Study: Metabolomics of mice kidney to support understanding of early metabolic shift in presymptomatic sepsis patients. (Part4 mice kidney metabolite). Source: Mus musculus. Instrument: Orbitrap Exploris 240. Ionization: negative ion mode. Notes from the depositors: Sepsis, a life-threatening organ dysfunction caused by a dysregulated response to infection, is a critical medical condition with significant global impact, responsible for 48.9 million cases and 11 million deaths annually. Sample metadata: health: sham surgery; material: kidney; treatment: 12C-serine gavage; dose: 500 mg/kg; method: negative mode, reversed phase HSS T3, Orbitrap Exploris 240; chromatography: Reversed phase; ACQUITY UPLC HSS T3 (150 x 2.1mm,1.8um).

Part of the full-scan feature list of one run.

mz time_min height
434.122 5.55 9.5e4
248.006 5.55 9.2e4
505.113 5.55 8.3e4
274.141 5.55 7.1e4
402.149 5.55 6.9e4
351.005 5.56 2.7e5
345.178 5.56 2.6e5
147.045 5.56 2.6e5
555.192 5.56 2.4e5
383.151 5.56 1.9e5
318.010 5.56 1.8e5
431.076 5.56 1.3e5
367.960 5.56 1.2e5
232.059 5.56 9.9e4
299.936 5.56 9.3e4
669.184 5.56 9.0e4
253.968 5.56 8.7e4
280.041 5.56 7.7e4
301.933 5.56 7.6e4
294.030 5.56 7.5e4
391.183 5.56 6.7e4
293.939 5.56 6.7e4
256.973 5.56 6.7e4
442.051 5.56 6.5e4
464.045 5.56 5.5e4
297.978 5.56 5.3e4
117.056 5.56 5.2e4
403.220 5.56 5.0e4
465.938 5.56 4.9e4
408.174 5.58 2.6e5
426.072 5.58 2.5e5
661.135 5.58 2.4e5
496.055 5.58 2.4e5
497.062 5.58 2.2e5
254.976 5.58 1.8e5
312.951 5.58 1.6e5
420.035 5.58 1.4e5
472.077 5.58 1.2e5
210.026 5.58 1.1e5
186.077 5.58 1.1e5
322.980 5.58 1.1e5
377.989 5.58 1.1e5
297.939 5.58 1.0e5
374.049 5.58 1.0e5
455.932 5.58 9.8e4
532.032 5.58 7.9e4
441.045 5.58 7.9e4
302.172 5.58 7.6e4
421.927 5.58 6.8e4
395.170 5.58 6.5e4
575.006 5.58 6.5e4
316.964 5.58 5.9e4
308.007 5.58 5.9e4
326.911 5.58 5.4e4
749.939 5.58 5.2e4
326.992 5.58 5.1e4
315.167 5.58 5.1e4
314.948 5.58 5.0e4
511.108 5.59 3.4e5
176.039 5.59 2.8e5
128.035 5.59 2.5e5
298.965 5.59 2.4e5
232.976 5.59 2.0e5
501.079 5.59 1.6e5
244.130 5.59 1.5e5
288.937 5.59 1.2e5
359.230 5.59 8.5e4
306.999 5.59 8.2e4
290.934 5.59 8.0e4
354.999 5.59 8.0e4
361.105 5.59 7.9e4
605.114 5.59 7.1e4
300.963 5.59 7.0e4
630.866 5.59 5.6e4
359.194 5.59 5.0e4
426.930 5.59 4.6e4
392.035 5.60 2.2e5
382.006 5.60 1.9e5
376.981 5.60 1.3e5
371.977 5.60 1.2e5
641.377 5.60 1.0e5
373.974 5.60 7.1e4
321.972 5.60 6.9e4
422.987 5.60 6.6e4
366.952 5.60 5.8e4
324.913 5.60 5.7e4
158.908 5.60 5.4e4
415.231 5.61 1.3e5
123.902 5.61 1.1e5
109.029 5.61 7.9e4
91.912 5.61 6.0e4
227.894 5.62 3.3e5
221.947 5.62 3.2e5
258.146 5.62 2.3e5
207.931 5.62 2.2e5
211.918 5.62 2.0e5
233.012 5.62 1.4e5
163.847 5.62 1.0e5
286.177 5.62 8.7e4
219.863 5.62 7.9e4
